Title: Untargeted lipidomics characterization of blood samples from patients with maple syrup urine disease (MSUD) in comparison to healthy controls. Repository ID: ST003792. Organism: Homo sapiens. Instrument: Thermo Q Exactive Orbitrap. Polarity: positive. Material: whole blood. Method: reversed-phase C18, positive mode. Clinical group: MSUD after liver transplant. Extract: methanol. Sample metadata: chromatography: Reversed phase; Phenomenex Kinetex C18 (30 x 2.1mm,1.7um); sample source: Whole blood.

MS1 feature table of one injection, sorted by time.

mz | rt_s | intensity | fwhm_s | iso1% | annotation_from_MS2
331.0452 | 12 | 2.4e7 | 4 | - |
308.0914 | 12 | 1.0e7 | 4 | - |
337.0497 | 12 | 8.9e6 | 4 | - |
349.0548 | 12 | 7.5e6 | 4 | - |
613.1598 | 12 | 6.3e6 | 3 | - |
348.0708 | 12 | 5.5e6 | 4 | - |
350.0157 | 12 | 5.0e6 | 4 | - |
635.1420 | 12 | 1.5e6 | 4 | - |
651.1132 | 12 | 1.1e6 | 4 | - |
371.9978 | 12 | 1.0e6 | 4 | - |
162.1128 | 13 | 4.2e7 | 6 | - | C7H16NO3+
204.1235 | 13 | 1.9e7 | 5 | - | C9H18NO4+
241.1552 | 13 | 1.8e7 | 4 | - |
144.1023 | 13 | 1.0e7 | 5 | - |
218.1393 | 13 | 7.6e6 | 4 | - |
353.0255 | 13 | 7.5e6 | 4 | - |
146.1179 | 13 | 5.3e6 | 4 | - |
137.0461 | 13 | 5.3e6 | 5 | - |
375.0064 | 13 | 3.5e6 | 5 | - |
371.0370 | 13 | 3.2e6 | 6 | - |
369.0014 | 13 | 3.0e6 | 5 | - |
390.9816 | 13 | 2.4e6 | 4 | - |
387.0109 | 13 | 1.9e6 | 5 | - |
254.0599 | 13 | 1.5e6 | 5 | - | C10H12N3O3S+
408.9930 | 13 | 1.3e6 | 5 | - |
396.9881 | 13 | 9.4e5 | 4 | - |
368.0297 | 13 | 9.4e5 | 4 | - |
191.0407 | 13 | 8.3e5 | 5 | - |
156.0772 | 13 | 8.0e5 | 5 | - |
406.9573 | 13 | 7.1e5 | 5 | - |
182.0816 | 13 | 6.5e5 | 4 | - |
386.0270 | 13 | 6.3e5 | 4 | - |
381.0801 | 13 | 6.3e5 | 6 | - |
188.0710 | 13 | 6.2e5 | 5 | - |
408.0091 | 13 | 4.9e5 | 4 | - |
132.1022 | 14 | 5.0e6 | 5 | 7 |
170.0331 | 14 | 3.8e6 | 5 | - |
219.0272 | 14 | 3.3e6 | 5 | - |
160.1337 | 14 | 2.7e6 | 4 | - |
291.1457 | 14 | 1.5e6 | 6 | - |
